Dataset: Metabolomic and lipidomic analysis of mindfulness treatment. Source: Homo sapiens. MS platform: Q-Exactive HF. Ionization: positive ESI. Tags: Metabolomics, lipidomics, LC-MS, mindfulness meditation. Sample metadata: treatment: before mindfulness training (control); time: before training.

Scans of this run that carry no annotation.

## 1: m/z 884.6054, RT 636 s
m/z & RA \\
85.0776 & 3 \\
86.0966 & 4 \\
184.0719 & 19 \\
583.2098 & 3 \\
722.5444 & 5 \\
866.1779 & 3 \\
884.6069 & 100 \\

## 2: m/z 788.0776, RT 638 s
m/z & RA \\
60.0816 & 4 \\
86.0968 & 30 \\
87.1002 & 6 \\
104.1073 & 2 \\
124.9996 & 10 \\
127.0037 & 2 \\
184.0729 & 100 \\
185.0765 & 39 \\
186.0773 & 24 \\
187.0804 & 3 \\
659.3454 & 2 \\

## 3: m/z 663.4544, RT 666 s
m/z & RA \\
51.0358 & 3 \\
57.0706 & 16 \\
117.0346 & 4 \\
272.9655 & 3 \\
327.0780 & 42 \\
331.2821 & 3 \\
383.1395 & 36 \\
439.2008 & 51 \\
495.1906 & 5 \\
495.2643 & 100 \\
551.3283 & 34 \\
607.3890 & 44 \\
663.4487 & 33 \\

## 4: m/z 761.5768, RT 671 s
m/z & RA \\
60.0814 & 5 \\
71.0733 & 1 \\
86.0968 & 21 \\
87.0999 & 7 \\
104.1073 & 2 \\
124.9996 & 11 \\
126.0032 & 2 \\
127.0037 & 2 \\
184.0728 & 100 \\
185.0763 & 39 \\
186.0773 & 28 \\
187.0810 & 3 \\
761.5767 & 15 \\

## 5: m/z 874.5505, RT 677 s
m/z & RA \\
67.0548 & 4 \\
69.0704 & 3 \\
71.0735 & 4 \\
71.0862 & 3 \\
81.0703 & 3 \\
85.1015 & 3 \\
86.0967 & 56 \\
88.9817 & 3 \\
93.0699 & 5 \\
95.0858 & 4 \\
127.8798 & 3 \\
146.9814 & 100 \\
369.7956 & 3 \\
601.5182 & 23 \\
623.4098 & 3 \\
623.5011 & 51 \\
681.1649 & 3 \\
747.4839 & 5 \\
806.5661 & 95 \\
871.1298 & 3 \\

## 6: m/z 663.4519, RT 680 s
m/z & RA \\
57.0705 & 15 \\
147.1154 & 3 \\
251.0458 & 5 \\
327.0771 & 54 \\
383.1395 & 50 \\
439.2018 & 56 \\
495.2645 & 100 \\
551.2303 & 1 \\
551.3272 & 35 \\
607.3896 & 47 \\
663.4520 & 34 \\

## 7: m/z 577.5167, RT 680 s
m/z & RA \\
55.0548 & 6 \\
57.0705 & 15 \\
58.0738 & 2 \\
67.0548 & 21 \\
68.0581 & 2 \\
69.0704 & 11 \\
71.0861 & 14 \\
79.0544 & 4 \\
81.0702 & 23 \\
82.0736 & 7 \\
83.0861 & 10 \\
85.1015 & 7 \\
93.0699 & 7 \\
95.0857 & 23 \\
96.0890 & 6 \\
97.1014 & 6 \\
107.0856 & 2 \\
109.1017 & 8 \\
121.1015 & 4 \\
123.1166 & 6 \\
135.1163 & 3 \\
577.5115 & 100 \\

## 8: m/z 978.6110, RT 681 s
m/z & RA \\
86.0968 & 14 \\
124.9998 & 4 \\
174.8519 & 2 \\
184.0729 & 100 \\
217.8073 & 2 \\
405.6825 & 3 \\
420.8982 & 3 \\
784.5811 & 29 \\

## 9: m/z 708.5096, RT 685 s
m/z & RA \\
57.0705 & 3 \\
60.0813 & 4 \\
71.0736 & 1 \\
86.0969 & 18 \\
87.1000 & 6 \\
104.1067 & 1 \\
124.9999 & 9 \\
127.0043 & 2 \\
184.0729 & 100 \\
185.0764 & 43 \\
186.0774 & 37 \\
187.0805 & 4 \\
327.0771 & 7 \\
383.1399 & 10 \\
439.2029 & 13 \\
495.2648 & 22 \\
551.3286 & 9 \\
607.3902 & 7 \\
663.4517 & 19 \\

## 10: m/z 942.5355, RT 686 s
m/z & RA \\
74.9133 & 2 \\
86.0968 & 37 \\
93.0704 & 3 \\
95.0858 & 4 \\
146.9813 & 68 \\
282.0638 & 3 \\
420.4565 & 3 \\
601.5154 & 14 \\
623.4996 & 34 \\
747.4885 & 5 \\
806.4065 & 5 \\
806.5634 & 100 \\

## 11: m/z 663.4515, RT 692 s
m/z & RA \\
57.0705 & 13 \\
147.1160 & 2 \\
251.0466 & 4 \\
327.0773 & 43 \\
383.1398 & 40 \\
439.2023 & 53 \\
495.2648 & 100 \\
551.3276 & 30 \\
607.3896 & 43 \\
663.4521 & 34 \\

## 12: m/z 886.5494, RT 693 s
m/z & RA \\
71.0734 & 6 \\
71.0859 & 4 \\
81.0703 & 5 \\
83.8841 & 3 \\
86.0968 & 54 \\
124.9995 & 17 \\
146.9816 & 56 \\
184.0731 & 100 \\
322.7925 & 4 \\
432.0630 & 4 \\
635.4998 & 44 \\
759.4945 & 5 \\
768.4553 & 4 \\
818.5690 & 78 \\

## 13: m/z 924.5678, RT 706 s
m/z & RA \\
67.0546 & 1 \\
71.0735 & 4 \\
71.0857 & 2 \\
79.0544 & 2 \\
81.0703 & 2 \\
85.1014 & 2 \\
86.0967 & 23 \\
91.0542 & 2 \\
95.0855 & 2 \\
105.0695 & 1 \\
131.0654 & 1 \\
137.0752 & 1 \\
146.9813 & 42 \\
184.0743 & 2 \\
267.1431 & 1 \\
513.2346 & 2 \\
651.5335 & 6 \\
673.5139 & 52 \\
797.5094 & 10 \\
856.5806 & 100 \\

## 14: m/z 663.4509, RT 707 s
m/z & RA \\
57.0706 & 15 \\
327.0772 & 48 \\
383.1389 & 43 \\
439.2029 & 52 \\
495.2652 & 100 \\
508.9452 & 2 \\
522.5258 & 10 \\
551.3281 & 29 \\
607.3892 & 44 \\
663.4603 & 46 \\

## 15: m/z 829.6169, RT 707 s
m/z & RA \\
71.0737 & 3 \\
86.0966 & 32 \\
100.9114 & 2 \\
124.9997 & 6 \\
146.9813 & 12 \\
184.0729 & 100 \\
185.0760 & 9 \\
222.9682 & 2 \\
230.9207 & 2 \\
238.2297 & 2 \\
270.8997 & 2 \\
552.0826 & 3 \\
646.5519 & 21 \\
770.5357 & 5 \\
829.6157 & 23 \\

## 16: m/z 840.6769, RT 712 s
m/z & RA \\
86.0965 & 24 \\
124.9996 & 6 \\
184.0729 & 100 \\
185.0756 & 25 \\
186.0768 & 19 \\
547.8361 & 4 \\
768.9770 & 4 \\

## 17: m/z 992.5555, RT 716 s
m/z & RA \\
86.0966 & 25 \\
146.9817 & 36 \\
184.0733 & 5 \\
228.1209 & 4 \\
336.1905 & 4 \\
651.5269 & 4 \\
673.5181 & 38 \\
797.5107 & 6 \\
856.5802 & 100 \\

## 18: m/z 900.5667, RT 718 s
m/z & RA \\
67.0543 & 5 \\
86.0970 & 38 \\
104.1349 & 5 \\
122.1354 & 5 \\
146.9814 & 87 \\
366.6920 & 5 \\
368.7546 & 5 \\
500.4483 & 5 \\
627.5273 & 11 \\
649.5145 & 46 \\
773.5008 & 6 \\
832.5790 & 100 \\

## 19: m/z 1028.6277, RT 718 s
m/z & RA \\
86.0966 & 16 \\
106.8895 & 2 \\
124.9999 & 9 \\
154.0398 & 2 \\
184.0728 & 100 \\
834.5956 & 41 \\
858.5635 & 2 \\

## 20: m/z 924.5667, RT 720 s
m/z & RA \\
67.0548 & 3 \\
71.0734 & 2 \\
71.0860 & 1 \\
79.0547 & 2 \\
81.0703 & 4 \\
86.0968 & 28 \\
91.0546 & 3 \\
93.0702 & 1 \\
95.0857 & 4 \\
119.0849 & 1 \\
131.0854 & 1 \\
146.9813 & 43 \\
469.2678 & 1 \\
513.2336 & 3 \\
651.5310 & 6 \\
673.5148 & 47 \\
797.5068 & 10 \\
856.5806 & 100 \\
924.5582 & 1 \\

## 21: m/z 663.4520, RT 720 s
m/z & RA \\
57.0705 & 12 \\
251.9610 & 3 \\
327.0775 & 40 \\
383.1391 & 43 \\
439.2018 & 47 \\
495.2644 & 100 \\
551.3267 & 25 \\
607.3885 & 38 \\
614.5600 & 3 \\
663.4603 & 36 \\

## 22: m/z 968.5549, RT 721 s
m/z & RA \\
73.8851 & 5 \\
86.0965 & 43 \\
108.9697 & 5 \\
108.9793 & 5 \\
146.9812 & 81 \\
158.9596 & 5 \\
251.0544 & 5 \\
557.9321 & 5 \\
649.5116 & 43 \\
773.5048 & 8 \\
832.5773 & 100 \\

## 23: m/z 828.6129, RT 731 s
m/z & RA \\
60.0814 & 3 \\
71.0733 & 2 \\
86.0968 & 19 \\
104.1071 & 1 \\
124.9997 & 10 \\
146.9813 & 2 \\
184.0729 & 100 \\
828.6060 & 11 \\

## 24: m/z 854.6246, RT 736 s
m/z & RA \\
60.0814 & 3 \\
71.0733 & 1 \\
86.0968 & 18 \\
104.1069 & 1 \\
124.9997 & 9 \\
184.0729 & 100 \\
854.6240 & 12 \\

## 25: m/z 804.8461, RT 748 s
m/z & RA \\
60.0814 & 3 \\
71.0734 & 3 \\
86.0968 & 25 \\
104.1072 & 2 \\
124.9997 & 10 \\
184.0729 & 100 \\
504.3437 & 1 \\

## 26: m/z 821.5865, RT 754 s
m/z & RA \\
60.0815 & 2 \\
80.1047 & 1 \\
86.0969 & 23 \\
87.0999 & 2 \\
92.0134 & 2 \\
124.9999 & 10 \\
184.0728 & 100 \\
185.0758 & 12 \\
193.8891 & 1 \\
591.8030 & 1 \\

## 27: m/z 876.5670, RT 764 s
m/z & RA \\
86.0968 & 43 \\
146.9813 & 100 \\
184.0739 & 11 \\
258.9152 & 6 \\
276.1740 & 6 \\
465.6726 & 6 \\
603.5389 & 10 \\
625.5125 & 38 \\
808.5773 & 65 \\

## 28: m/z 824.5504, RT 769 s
m/z & RA \\
60.0815 & 3 \\
71.0733 & 2 \\
86.0967 & 23 \\
104.1067 & 2 \\
124.9997 & 10 \\
162.9549 & 5 \\
184.0729 & 100 \\
185.0761 & 5 \\
198.0882 & 4 \\
765.4784 & 4 \\

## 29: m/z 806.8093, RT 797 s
m/z & RA \\
57.0706 & 1 \\
60.0535 & 1 \\
60.0813 & 1 \\
67.0547 & 2 \\
81.0704 & 2 \\
83.9342 & 1 \\
86.0966 & 16 \\
104.1067 & 1 \\
119.1345 & 1 \\
124.9993 & 9 \\
184.0728 & 100 \\
201.8656 & 1 \\
262.2528 & 8 \\
328.7151 & 2 \\
356.7090 & 1 \\
415.3029 & 1 \\
501.4459 & 1 \\
665.5515 & 11 \\

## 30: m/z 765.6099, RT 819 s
m/z & RA \\
60.0814 & 4 \\
71.0735 & 1 \\
86.0968 & 21 \\
87.1001 & 7 \\
104.1072 & 1 \\
124.9998 & 11 \\
126.0030 & 2 \\
127.0042 & 3 \\
184.0730 & 100 \\
185.0765 & 35 \\
186.0774 & 27 \\
187.0804 & 3 \\
765.6085 & 15 \\

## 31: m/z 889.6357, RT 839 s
m/z & RA \\
71.0733 & 4 \\
81.0702 & 2 \\
86.0968 & 40 \\
95.0856 & 2 \\
146.9814 & 29 \\
184.0733 & 7 \\
262.2505 & 1 \\
378.3719 & 1 \\
570.4292 & 1 \\
598.5885 & 1 \\
638.5837 & 93 \\
762.5746 & 20 \\
821.6490 & 100 \\

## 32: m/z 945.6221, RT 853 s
m/z & RA \\
71.0733 & 3 \\
86.0967 & 28 \\
95.0862 & 4 \\
125.9166 & 2 \\
146.9813 & 22 \\
184.0731 & 17 \\
626.5831 & 73 \\
663.3317 & 2 \\
750.5734 & 23 \\
809.6479 & 100 \\

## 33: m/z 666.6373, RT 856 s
m/z & RA \\
55.0549 & 19 \\
57.0705 & 13 \\
60.0450 & 79 \\
67.0548 & 23 \\
69.0704 & 37 \\
81.0703 & 37 \\
83.0858 & 39 \\
95.0858 & 39 \\
97.1014 & 29 \\
109.1011 & 20 \\
121.1009 & 15 \\
135.1165 & 13 \\
264.2674 & 53 \\
265.2499 & 17 \\
282.2784 & 56 \\
300.2886 & 40 \\
318.2988 & 16 \\
339.2884 & 62 \\
367.3197 & 56 \\
631.5642 & 54 \\
648.6273 & 100 \\
666.6346 & 75 \\

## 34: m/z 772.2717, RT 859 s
m/z & RA \\
73.0473 & 33 \\
91.0576 & 33 \\
149.0445 & 44 \\
167.0550 & 43 \\
184.0727 & 4 \\
207.0333 & 2 \\
221.0837 & 69 \\
223.0642 & 3 \\
225.0423 & 75 \\
227.0215 & 10 \\
239.0942 & 100 \\
281.0501 & 14 \\
283.0291 & 5 \\
285.0099 & 4 \\
295.1024 & 52 \\
299.0608 & 47 \\
313.1124 & 5 \\
355.0663 & 4 \\
369.1208 & 43 \\
443.1389 & 3 \\

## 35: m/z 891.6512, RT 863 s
m/z & RA \\
71.0734 & 4 \\
86.0967 & 36 \\
95.0859 & 1 \\
146.9813 & 29 \\
184.0726 & 13 \\
378.3735 & 2 \\
600.6047 & 3 \\
618.6161 & 1 \\
640.5985 & 94 \\
764.5906 & 19 \\
823.6637 & 100 \\

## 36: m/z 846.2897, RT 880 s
m/z & RA \\
73.0473 & 28 \\
86.0967 & 1 \\
91.0576 & 34 \\
149.0444 & 36 \\
167.0549 & 45 \\
184.0732 & 7 \\
207.0325 & 1 \\
221.0837 & 64 \\
223.0627 & 4 \\
225.0422 & 81 \\
227.0216 & 10 \\
239.0941 & 100 \\
281.0501 & 10 \\
283.0295 & 5 \\
285.0082 & 5 \\
295.1022 & 54 \\
299.0607 & 46 \\
313.1115 & 7 \\
355.0679 & 4 \\
369.1206 & 48 \\
443.1422 & 3 \\

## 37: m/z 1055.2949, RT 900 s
m/z & RA \\
73.0473 & 55 \\
91.0576 & 82 \\
149.0447 & 46 \\
167.0554 & 50 \\
184.0730 & 23 \\
221.0837 & 42 \\
225.0425 & 47 \\
239.0942 & 67 \\
240.0950 & 16 \\
281.0508 & 20 \\
285.0073 & 29 \\
295.1021 & 15 \\
299.0605 & 100 \\
300.0608 & 33 \\
344.9742 & 15 \\
355.0693 & 89 \\
356.0690 & 51 \\
359.0284 & 27 \\
429.0865 & 31 \\
430.0890 & 23 \\
503.1034 & 18 \\
504.1046 & 16 \\

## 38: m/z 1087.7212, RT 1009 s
m/z & RA \\
90.9770 & 88 \\
158.9637 & 46 \\
184.0994 & 11 \\
226.9509 & 100 \\
227.1532 & 9 \\
615.5580 & 2 \\
751.4035 & 3 \\
800.1226 & 2 \\
828.0408 & 2 \\
883.7640 & 5 \\

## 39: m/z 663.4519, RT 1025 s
m/z & RA \\
57.0705 & 19 \\
327.0777 & 43 \\
333.3233 & 3 \\
361.2171 & 3 \\
383.1391 & 42 \\
439.2028 & 53 \\
479.7864 & 3 \\
495.2643 & 100 \\
515.9692 & 3 \\
551.3279 & 25 \\
555.4623 & 3 \\
574.9467 & 3 \\
607.3912 & 29 \\
613.7880 & 3 \\
663.4541 & 34 \\

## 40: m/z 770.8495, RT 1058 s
m/z & RA \\
90.9770 & 78 \\
91.9859 & 5 \\
158.9636 & 51 \\
164.0790 & 6 \\
184.0719 & 15 \\
207.0218 & 35 \\
226.9508 & 100 \\
362.9263 & 21 \\
372.8072 & 5 \\
430.9126 & 34 \\
498.8975 & 9 \\
590.1223 & 6 \\
681.8093 & 5 \\

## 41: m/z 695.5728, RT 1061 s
m/z & RA \\
84.0079 & 4 \\
206.8513 & 41 \\
296.7089 & 5 \\
327.2264 & 12 \\
460.5157 & 5 \\
480.9460 & 6 \\
668.9401 & 5 \\
678.1536 & 5 \\
695.5699 & 100 \\

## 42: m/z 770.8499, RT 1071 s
m/z & RA \\
90.9769 & 74 \\
158.9636 & 71 \\
184.0728 & 9 \\
226.9511 & 100 \\
359.0287 & 7 \\
362.9243 & 31 \\
430.9154 & 36 \\

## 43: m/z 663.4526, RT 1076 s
m/z & RA \\
52.0626 & 3 \\
57.0704 & 17 \\
96.0255 & 3 \\
128.1484 & 3 \\
147.1155 & 6 \\
323.1602 & 4 \\
327.0786 & 39 \\
383.1396 & 46 \\
439.2023 & 45 \\
471.7297 & 3 \\
495.2650 & 100 \\
551.3285 & 30 \\
607.3888 & 36 \\
663.4515 & 34 \\

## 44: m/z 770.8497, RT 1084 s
m/z & RA \\
90.9769 & 93 \\
158.9635 & 60 \\
184.0730 & 24 \\
207.0327 & 46 \\
226.9509 & 100 \\
348.4224 & 8 \\
362.9258 & 29 \\
430.9135 & 34 \\

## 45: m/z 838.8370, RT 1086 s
m/z & RA \\
61.9000 & 4 \\
90.9770 & 59 \\
109.1014 & 6 \\
144.1514 & 5 \\
158.9635 & 52 \\
184.0734 & 10 \\
206.8567 & 40 \\
226.9508 & 100 \\
286.3318 & 4 \\
362.9264 & 7 \\
381.7907 & 5 \\
430.9123 & 28 \\
498.8969 & 6 \\
551.5000 & 9 \\
565.5141 & 11 \\
579.5288 & 6 \\

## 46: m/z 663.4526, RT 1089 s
m/z & RA \\
57.0704 & 8 \\
86.0860 & 3 \\
286.0659 & 4 \\
289.6803 & 3 \\
327.0775 & 42 \\
383.1414 & 41 \\
439.2019 & 58 \\
495.2645 & 100 \\
535.4477 & 4 \\
551.3307 & 31 \\
607.3885 & 46 \\
663.4498 & 36 \\

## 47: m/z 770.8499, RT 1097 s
m/z & RA \\
57.0874 & 5 \\
90.9770 & 84 \\
120.1289 & 6 \\
158.9640 & 55 \\
184.0729 & 22 \\
226.9509 & 100 \\
362.9240 & 37 \\
430.9114 & 34 \\
498.8934 & 10 \\
506.6589 & 7 \\

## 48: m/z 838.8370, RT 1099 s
m/z & RA \\
67.0162 & 5 \\
90.9770 & 54 \\
95.0860 & 10 \\
158.9643 & 42 \\
184.0733 & 8 \\
206.8691 & 25 \\
226.9510 & 100 \\
362.9251 & 21 \\
405.1046 & 5 \\
430.9140 & 31 \\
565.5176 & 23 \\
566.8870 & 5 \\

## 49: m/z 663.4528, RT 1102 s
m/z & RA \\
54.9770 & 3 \\
57.0704 & 14 \\
91.0407 & 4 \\
285.2800 & 3 \\
323.1581 & 4 \\
327.0777 & 51 \\
383.1399 & 44 \\
403.7995 & 3 \\
439.2022 & 52 \\
495.2645 & 100 \\
551.3264 & 27 \\
607.3902 & 45 \\
663.4531 & 38 \\

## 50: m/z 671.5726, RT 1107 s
m/z & RA \\
51.9953 & 3 \\
73.0287 & 3 \\
93.9879 & 3 \\
96.0889 & 3 \\
197.0729 & 3 \\
303.2290 & 13 \\
305.0628 & 3 \\
314.6925 & 3 \\
671.5707 & 100 \\

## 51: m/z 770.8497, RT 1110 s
m/z & RA \\
90.9769 & 82 \\
118.8720 & 4 \\
158.9636 & 72 \\
184.0728 & 9 \\
184.9327 & 6 \\
207.0455 & 30 \\
226.9507 & 100 \\
294.9375 & 7 \\
329.3095 & 6 \\
362.9241 & 29 \\
430.9144 & 37 \\
498.8965 & 8 \\
675.7696 & 6 \\

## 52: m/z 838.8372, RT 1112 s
m/z & RA \\
71.0860 & 5 \\
90.9768 & 64 \\
94.9651 & 5 \\
95.0859 & 9 \\
146.0638 & 4 \\
158.9637 & 55 \\
184.0726 & 9 \\
226.9510 & 100 \\
362.9253 & 9 \\
430.9120 & 30 \\
498.8968 & 8 \\
551.5045 & 4 \\
565.5146 & 22 \\
634.6197 & 5 \\
693.7350 & 5 \\

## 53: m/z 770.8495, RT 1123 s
m/z & RA \\
57.9980 & 7 \\
90.9771 & 90 \\
158.9635 & 74 \\
167.8149 & 6 \\
184.0732 & 7 \\
226.9505 & 100 \\
362.9254 & 25 \\
430.9109 & 36 \\

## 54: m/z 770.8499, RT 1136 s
m/z & RA \\
85.0931 & 5 \\
90.9769 & 87 \\
158.9638 & 56 \\
177.8229 & 5 \\
181.9390 & 5 \\
184.0728 & 19 \\
226.9510 & 100 \\
256.2076 & 5 \\
362.9246 & 25 \\
430.9128 & 41 \\
498.8985 & 9 \\
684.5369 & 6 \\

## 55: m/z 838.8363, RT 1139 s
m/z & RA \\
60.8886 & 4 \\
90.9771 & 45 \\
130.0753 & 4 \\
158.9635 & 43 \\
226.9512 & 100 \\
362.9254 & 17 \\
377.2820 & 4 \\
430.9123 & 26 \\
498.8991 & 8 \\
551.4990 & 8 \\
565.5169 & 9 \\
646.6423 & 5 \\
658.3942 & 5 \\
705.5034 & 5 \\

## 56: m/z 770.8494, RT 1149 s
m/z & RA \\
90.9770 & 80 \\
92.8645 & 5 \\
148.1404 & 4 \\
158.9634 & 62 \\
226.9509 & 100 \\
362.9241 & 24 \\
430.9164 & 33 \\

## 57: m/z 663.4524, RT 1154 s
m/z & RA \\
53.0530 & 4 \\
57.0706 & 20 \\
143.0405 & 3 \\
230.9169 & 4 \\
323.1592 & 4 \\
327.0773 & 54 \\
383.1405 & 44 \\
439.2031 & 57 \\
495.2641 & 100 \\
551.3278 & 28 \\
607.3884 & 36 \\
663.4496 & 33 \\

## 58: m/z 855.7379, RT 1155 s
m/z & RA \\
67.0547 & 4 \\
69.0703 & 5 \\
71.0858 & 7 \\
81.0702 & 5 \\
122.1527 & 4 \\
190.8057 & 5 \\
197.8581 & 4 \\
254.7428 & 4 \\
542.1963 & 5 \\
577.5147 & 6 \\
668.1016 & 5 \\
855.7349 & 100 \\

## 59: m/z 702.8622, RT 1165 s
m/z & RA \\
51.0654 & 2 \\
90.9769 & 87 \\
158.9636 & 61 \\
162.0511 & 2 \\
187.1529 & 2 \\
226.9508 & 100 \\
362.9255 & 35 \\
430.9130 & 37 \\

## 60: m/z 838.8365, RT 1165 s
m/z & RA \\
90.9769 & 63 \\
95.0857 & 4 \\
158.9636 & 50 \\
226.9508 & 100 \\
362.9253 & 17 \\
404.0615 & 5 \\
430.9124 & 27 \\
453.6545 & 4 \\
498.9035 & 6 \\
506.0339 & 4 \\
551.4940 & 5 \\
565.5181 & 7 \\
576.1963 & 4 \\
700.6717 & 4 \\
705.9825 & 4 \\
